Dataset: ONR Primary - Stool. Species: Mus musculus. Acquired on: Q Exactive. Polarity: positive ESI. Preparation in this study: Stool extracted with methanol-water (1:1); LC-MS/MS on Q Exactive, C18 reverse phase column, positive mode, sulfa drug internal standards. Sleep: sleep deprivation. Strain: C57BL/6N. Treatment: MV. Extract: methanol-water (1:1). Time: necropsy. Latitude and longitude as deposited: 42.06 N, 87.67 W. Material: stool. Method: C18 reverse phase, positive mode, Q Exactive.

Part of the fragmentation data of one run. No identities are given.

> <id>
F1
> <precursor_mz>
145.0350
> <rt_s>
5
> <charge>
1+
|MZ|abundance|
|---|---|
|122.019|100|
|84.960|26|
|121.966|15|
|97.007|8|
|126.955|5|
|102.970|2|

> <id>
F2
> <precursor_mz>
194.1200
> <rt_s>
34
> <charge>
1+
|MZ|abundance|
|---|---|
|194.117|100|
|135.044|62|
|188.924|30|
|58.066|18|
|170.913|17|
|107.049|4|
|138.066|2|
|160.166|2|
|108.904|1|
|118.873|1|

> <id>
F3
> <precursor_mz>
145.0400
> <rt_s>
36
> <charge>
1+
|MZ|abundance|
|---|---|
|122.019|100|
|121.966|17|
|84.960|16|
|97.008|7|
|113.029|6|
|103.054|3|
|102.970|3|

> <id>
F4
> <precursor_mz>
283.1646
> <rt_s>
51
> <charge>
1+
|MZ|abundance|
|---|---|
|283.163|100|
|110.071|15|
|83.060|10|
|183.112|9|
|234.097|7|
|129.874|5|

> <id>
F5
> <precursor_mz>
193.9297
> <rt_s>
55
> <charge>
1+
|MZ|abundance|
|---|---|
|135.044|100|
|58.066|29|
|188.924|22|
|193.929|15|
|170.914|11|

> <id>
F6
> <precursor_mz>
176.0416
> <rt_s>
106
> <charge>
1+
|MZ|abundance|
|---|---|
|142.020|100|
|125.002|48|
|153.026|32|
|146.059|30|
|56.965|27|
|133.015|15|
|128.020|14|

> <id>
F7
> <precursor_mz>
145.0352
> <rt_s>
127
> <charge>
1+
|MZ|abundance|
|---|---|
|122.019|100|
|84.960|15|
|121.966|15|
|97.008|7|
|62.929|2|

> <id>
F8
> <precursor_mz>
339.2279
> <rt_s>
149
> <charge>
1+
|MZ|abundance|
|---|---|
|339.230|100|
|276.195|88|
|84.081|47|
|321.217|24|
|258.185|9|
|130.086|9|
|275.210|8|
|238.143|7|
|210.149|6|
|134.096|6|
|146.096|5|
|80.049|5|

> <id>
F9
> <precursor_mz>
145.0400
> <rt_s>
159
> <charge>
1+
|MZ|abundance|
|---|---|
|122.019|100|
|121.966|14|
|84.960|14|
|97.007|8|
|117.070|6|
|62.930|4|
|78.997|3|

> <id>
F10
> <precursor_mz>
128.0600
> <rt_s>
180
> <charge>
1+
|MZ|abundance|
|---|---|
|55.935|100|
|88.968|41|
|128.062|28|
|70.958|20|
|82.065|15|
|72.938|6|
|89.940|5|
|116.846|5|
|55.055|4|
|100.024|4|
|86.964|4|
|84.081|4|
|71.049|4|
|65.026|3|
|56.022|3|

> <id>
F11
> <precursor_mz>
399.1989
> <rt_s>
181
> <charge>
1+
|MZ|abundance|
|---|---|
|399.199|100|
|259.081|18|
|227.977|11|
|318.104|9|
|140.862|9|
|84.081|9|
|79.875|8|
|71.099|8|

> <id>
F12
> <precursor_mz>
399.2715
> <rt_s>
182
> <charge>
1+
|MZ|abundance|
|---|---|
|399.272|100|
|108.997|3|

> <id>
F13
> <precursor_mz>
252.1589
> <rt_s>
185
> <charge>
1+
|MZ|abundance|
|---|---|
|252.158|100|
|206.154|34|
|81.070|20|
|183.101|15|
|113.010|15|
|59.056|11|

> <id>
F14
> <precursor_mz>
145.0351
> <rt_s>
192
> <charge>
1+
|MZ|abundance|
|---|---|
|122.019|100|
|121.966|20|
|84.960|11|
|97.007|6|
|117.070|5|
|62.929|5|
|128.049|4|
|104.008|4|

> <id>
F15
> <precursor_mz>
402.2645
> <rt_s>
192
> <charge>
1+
|MZ|abundance|
|---|---|
|402.262|100|
|332.174|6|
|66.980|5|

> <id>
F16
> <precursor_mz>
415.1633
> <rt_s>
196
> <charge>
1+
|MZ|abundance|
|---|---|
|245.070|100|
|263.079|49|
|227.059|28|
|415.167|22|
|86.097|6|
|246.073|5|
|338.246|4|
|84.081|4|
|101.045|4|

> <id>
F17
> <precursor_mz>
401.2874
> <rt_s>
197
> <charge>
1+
|MZ|abundance|
|---|---|
|401.287|100|
|336.131|4|
|84.081|4|
|313.973|4|
|384.288|3|
|344.266|3|
|70.888|3|

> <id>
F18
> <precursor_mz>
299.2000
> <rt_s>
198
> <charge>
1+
|MZ|abundance|
|---|---|
|299.203|100|
|253.196|39|
|145.101|13|
|131.086|13|
|159.117|12|
|107.085|10|
|171.117|9|
|281.119|8|
|217.123|8|
|281.191|8|
|83.086|8|
|203.107|8|
|185.133|7|
|107.049|7|
|121.101|7|
|84.081|6|
|93.070|6|
|81.070|6|
|286.965|6|
|119.086|6|
|143.137|6|
|59.086|5|

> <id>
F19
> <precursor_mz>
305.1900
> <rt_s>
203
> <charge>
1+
|MZ|abundance|
|---|---|
|180.102|100|
|166.086|16|
|138.091|12|
|245.165|10|
|181.105|5|
|245.128|4|
|287.137|4|
|287.165|3|
|120.081|2|
|124.075|2|
|69.070|2|
|95.085|2|
|129.028|2|
|126.091|2|
|185.133|2|
|131.086|2|

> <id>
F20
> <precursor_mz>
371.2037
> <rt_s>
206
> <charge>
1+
|MZ|abundance|
|---|---|
|371.203|100|
|353.248|5|
|280.841|4|
|270.197|4|
|89.989|4|
|73.040|3|
|71.992|3|
|84.057|3|

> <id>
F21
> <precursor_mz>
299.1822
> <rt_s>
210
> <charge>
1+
|MZ|abundance|
|---|---|
|107.049|100|
|299.184|36|
|253.086|22|
|281.082|14|
|239.072|11|
|253.195|10|
|84.081|4|
|147.043|3|
|91.911|3|
|132.918|3|
|56.941|2|

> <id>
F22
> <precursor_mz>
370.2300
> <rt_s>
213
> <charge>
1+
|MZ|abundance|
|---|---|
|370.228|100|
|84.081|4|
|197.986|3|

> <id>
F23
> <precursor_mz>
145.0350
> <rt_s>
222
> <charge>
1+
|MZ|abundance|
|---|---|
|122.019|100|
|121.966|24|
|84.960|11|
|97.007|6|
|62.929|5|
|104.009|4|
|117.070|3|
|78.997|2|
|103.956|2|

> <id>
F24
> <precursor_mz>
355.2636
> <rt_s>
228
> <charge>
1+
|MZ|abundance|
|---|---|
|355.264|100|
|95.086|13|
|159.116|11|
|213.163|10|
|93.070|10|
|145.101|9|
|107.086|9|
|81.070|8|
|147.117|8|
|105.070|8|
|84.081|7|
|119.085|7|
|121.100|6|
|57.920|5|

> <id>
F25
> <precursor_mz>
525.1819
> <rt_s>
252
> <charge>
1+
|MZ|abundance|
|---|---|
|445.225|100|
|427.214|84|
|525.184|36|
|409.207|27|
|446.228|9|
|428.222|6|
|407.936|6|
|265.765|6|
|322.075|6|
|380.104|6|
|83.007|6|
|143.871|5|
|84.916|5|
|104.116|5|
|285.134|5|
|140.861|4|

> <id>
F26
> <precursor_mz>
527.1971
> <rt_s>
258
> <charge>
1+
|MZ|abundance|
|---|---|
|411.220|100|
|429.231|70|
|527.198|62|
|447.241|53|
|393.210|50|
|509.183|16|
|331.081|11|
|412.223|11|
|448.245|9|
|465.252|8|
|430.232|7|
|394.214|4|
|491.178|4|
|91.909|3|
|91.914|3|
|81.070|2|
|330.369|2|
|350.159|2|

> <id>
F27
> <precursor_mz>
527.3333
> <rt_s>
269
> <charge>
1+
|MZ|abundance|
|---|---|
|527.337|100|
|411.220|26|
|429.229|12|
|331.078|9|
|108.941|6|
|58.911|5|

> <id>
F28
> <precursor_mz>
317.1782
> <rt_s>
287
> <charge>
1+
|MZ|abundance|
|---|---|
|317.178|100|
|277.140|20|
|56.965|8|
|277.112|8|
|128.986|7|
|172.005|4|
|210.206|4|
|81.069|3|
|80.031|3|

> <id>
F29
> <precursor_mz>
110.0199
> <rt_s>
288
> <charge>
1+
|MZ|abundance|
|---|---|
|87.004|100|
|77.999|19|
|67.055|8|
|96.009|8|
|72.937|7|
|90.948|4|
|81.070|3|

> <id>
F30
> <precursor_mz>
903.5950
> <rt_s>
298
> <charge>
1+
|MZ|abundance|
|---|---|
|431.275|100|
|495.308|40|
|432.281|12|
|842.486|3|
|87.091|3|
|327.940|3|
|144.126|3|
|257.839|3|
|91.912|3|
|99.082|2|
|83.993|2|
|73.100|2|

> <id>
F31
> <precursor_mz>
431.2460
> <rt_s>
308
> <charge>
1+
|MZ|abundance|
|---|---|
|431.246|100|
|413.269|28|
|413.228|18|
|109.100|6|
|138.856|6|
|91.911|6|
|57.963|5|
|109.027|5|
|84.006|5|
|162.142|5|
|74.907|5|

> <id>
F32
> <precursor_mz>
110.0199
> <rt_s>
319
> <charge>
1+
|MZ|abundance|
|---|---|
|87.004|100|
|77.999|16|
|96.009|8|
|72.937|7|
|67.054|4|
|90.948|4|

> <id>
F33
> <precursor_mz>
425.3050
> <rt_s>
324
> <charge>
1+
|MZ|abundance|
|---|---|
|175.148|100|
|189.163|93|
|425.300|58|
|95.085|56|
|173.133|37|
|81.070|35|
|163.148|34|
|161.133|34|
|135.116|34|
|159.117|33|
|107.085|31|
|133.101|30|
|109.101|28|
|147.116|28|
|149.133|27|
|121.101|27|
|119.086|25|
|407.294|15|
|93.070|15|
|105.070|14|
|171.117|12|
|201.162|12|

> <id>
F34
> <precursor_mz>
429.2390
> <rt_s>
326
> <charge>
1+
|MZ|abundance|
|---|---|
|429.236|100|
|411.326|13|
|107.086|10|
|95.085|7|
|159.116|7|
|121.101|6|
|163.029|6|
|161.132|6|
|410.194|5|
|81.070|5|
|65.039|5|

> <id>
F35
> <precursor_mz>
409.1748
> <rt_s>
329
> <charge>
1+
|MZ|abundance|
|---|---|
|409.176|100|
|159.116|11|
|147.115|8|
|175.148|8|
|79.054|8|
|91.912|8|
|142.076|7|
|123.116|7|

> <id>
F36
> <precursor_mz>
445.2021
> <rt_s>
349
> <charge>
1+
|MZ|abundance|
|---|---|
|445.202|100|
|425.175|16|
|91.912|14|
|81.070|7|

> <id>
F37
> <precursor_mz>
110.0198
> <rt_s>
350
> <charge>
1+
|MZ|abundance|
|---|---|
|87.004|100|
|77.999|16|
|96.009|9|
|72.937|7|
|90.947|4|
|67.054|4|

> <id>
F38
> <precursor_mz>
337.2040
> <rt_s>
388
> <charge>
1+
|MZ|abundance|
|---|---|
|337.204|100|
|319.194|15|
|297.273|3|
|165.981|3|
|315.195|3|

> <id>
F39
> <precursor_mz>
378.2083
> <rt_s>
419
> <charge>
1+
|MZ|abundance|
|---|---|
|337.182|100|
|355.193|45|
|335.166|34|
|338.185|8|
|333.151|8|
|353.178|6|
|356.196|5|
|72.937|4|
|336.170|4|
|378.210|2|
|257.083|2|

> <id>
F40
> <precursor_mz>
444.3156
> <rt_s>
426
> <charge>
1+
|MZ|abundance|
|---|---|
|444.314|100|
|165.091|34|
|95.085|8|
|394.087|7|
|245.816|6|
|91.883|5|

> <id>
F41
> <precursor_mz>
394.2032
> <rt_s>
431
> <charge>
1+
|MZ|abundance|
|---|---|
|371.188|100|
|353.177|63|
|351.163|12|
|170.086|6|
|70.958|5|

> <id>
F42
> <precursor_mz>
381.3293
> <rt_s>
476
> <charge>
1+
|MZ|abundance|
|---|---|
|381.329|100|
|145.043|23|
|129.048|19|
|363.320|6|
|288.264|5|
|245.886|4|
|149.182|4|

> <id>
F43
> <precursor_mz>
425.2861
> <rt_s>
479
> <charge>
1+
|MZ|abundance|
|---|---|
|425.285|100|
|412.076|7|
|97.868|7|
|320.712|7|
|91.915|6|
|243.887|6|
|89.095|6|

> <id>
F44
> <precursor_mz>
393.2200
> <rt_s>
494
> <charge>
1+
|MZ|abundance|
|---|---|
|329.177|100|
|309.151|32|
|311.166|13|
|347.187|12|
|327.161|10|
|307.134|10|
|262.871|6|
|72.937|6|

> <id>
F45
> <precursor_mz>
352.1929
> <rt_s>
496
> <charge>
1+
|MZ|abundance|
|---|---|
|329.176|100|
|309.150|46|
|307.135|33|
|347.188|26|
|327.162|16|
|70.958|12|
|326.336|8|
|145.815|7|

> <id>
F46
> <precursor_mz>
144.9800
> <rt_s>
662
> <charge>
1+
|MZ|abundance|
|---|---|
|121.966|100|
|62.929|17|
|103.956|11|
|144.982|2|

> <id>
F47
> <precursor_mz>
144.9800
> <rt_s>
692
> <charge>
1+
|MZ|abundance|
|---|---|
|121.966|100|
|62.929|21|
|103.955|11|

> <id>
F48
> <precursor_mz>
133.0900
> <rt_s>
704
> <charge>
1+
|MZ|abundance|
|---|---|
|64.928|100|
|123.964|81|
|62.929|15|
|89.060|10|
|105.954|7|
|121.966|7|
|89.002|5|
|98.007|2|
|122.970|2|

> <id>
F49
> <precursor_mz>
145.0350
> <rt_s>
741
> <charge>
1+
|MZ|abundance|
|---|---|
|122.019|100|
|121.966|45|
|84.960|16|
|62.929|9|
|97.008|9|
|103.956|5|
|126.956|4|
